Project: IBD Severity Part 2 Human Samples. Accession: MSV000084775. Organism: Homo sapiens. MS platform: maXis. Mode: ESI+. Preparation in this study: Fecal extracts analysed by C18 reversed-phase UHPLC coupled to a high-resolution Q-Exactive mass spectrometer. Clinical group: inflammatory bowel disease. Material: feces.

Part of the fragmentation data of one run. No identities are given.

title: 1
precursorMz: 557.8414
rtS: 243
mz: [265.167,221.138,199.125,177.112,168.107,155.098,146.096,144.078,134.089,133.085,124.080,102.068,89.060,87.042]
intensity: [8,17,15,44,7,24,14,4,4,100,27,29,35,5]

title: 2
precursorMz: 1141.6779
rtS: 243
mz: [343.184]
intensity: [100]

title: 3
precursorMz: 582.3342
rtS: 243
mz: [580.314,579.820,579.314,221.137,210.119,188.103,177.111,166.090,144.077,133.086,89.059]
intensity: [33,36,100,22,18,33,29,47,48,83,73]

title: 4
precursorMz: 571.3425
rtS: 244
mz: [547.631,309.191,283.176,254.142,232.131,221.138,210.116,188.103,178.112,177.112,166.089,144.076,133.085,89.060]
intensity: [5,4,10,9,7,17,22,41,5,48,54,64,100,77]

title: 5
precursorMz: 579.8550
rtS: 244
mz: [578.284,265.168,221.138,199.123,188.104,177.112,166.090,155.098,144.075,133.086,124.080,111.071,89.059,86.097]
intensity: [9,12,16,8,27,38,33,21,27,100,13,8,42,8]

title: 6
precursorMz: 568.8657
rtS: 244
mz: [567.300,303.174,221.136,210.115,188.102,177.112,175.095,166.091,155.098,144.077,133.086,90.063,89.059,87.046]
intensity: [8,8,20,9,51,59,8,59,10,56,100,8,58,8]

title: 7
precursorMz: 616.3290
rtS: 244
mz: [614.300,613.305,612.818,591.306,590.298,589.297,583.317,582.830,497.253,496.235,490.234,464.215,373.175,365.147]
intensity: [79,100,15,10,9,30,7,7,10,13,18,12,28,9]

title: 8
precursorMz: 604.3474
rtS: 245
mz: [602.327,601.831,601.327,232.130,221.140,210.117,188.104,177.112,166.089,144.077,133.085,89.059]
intensity: [25,42,100,18,12,28,39,47,56,44,46,24]

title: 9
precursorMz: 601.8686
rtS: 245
mz: [593.844,593.337,298.172,283.174,254.142,232.132,221.138,210.116,188.101,177.112,166.090,144.077,133.085,89.060]
intensity: [14,18,7,11,22,10,34,18,66,48,62,79,100,47]

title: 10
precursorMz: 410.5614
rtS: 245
mz: [408.882,393.872,365.163,343.164,262.123,251.084,240.112,233.051,207.055,205.090,189.043,144.076,133.081,89.060]
intensity: [100,13,8,10,16,11,8,8,15,9,11,13,11,21]

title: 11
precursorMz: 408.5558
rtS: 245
mz: [381.200,343.177,321.124,315.160,277.091,251.083,233.067,227.103,205.089,177.111,174.072,129.054,111.043,89.058]
intensity: [49,44,48,44,100,59,44,52,53,45,97,48,46,42]

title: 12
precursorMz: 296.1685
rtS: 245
mz: [285.159,284.150,271.144,270.133,212.128,211.123,191.109,164.071,163.077,145.101,125.082,124.076,110.059,96.081]
intensity: [29,12,17,10,12,13,12,17,11,13,51,100,20,14]
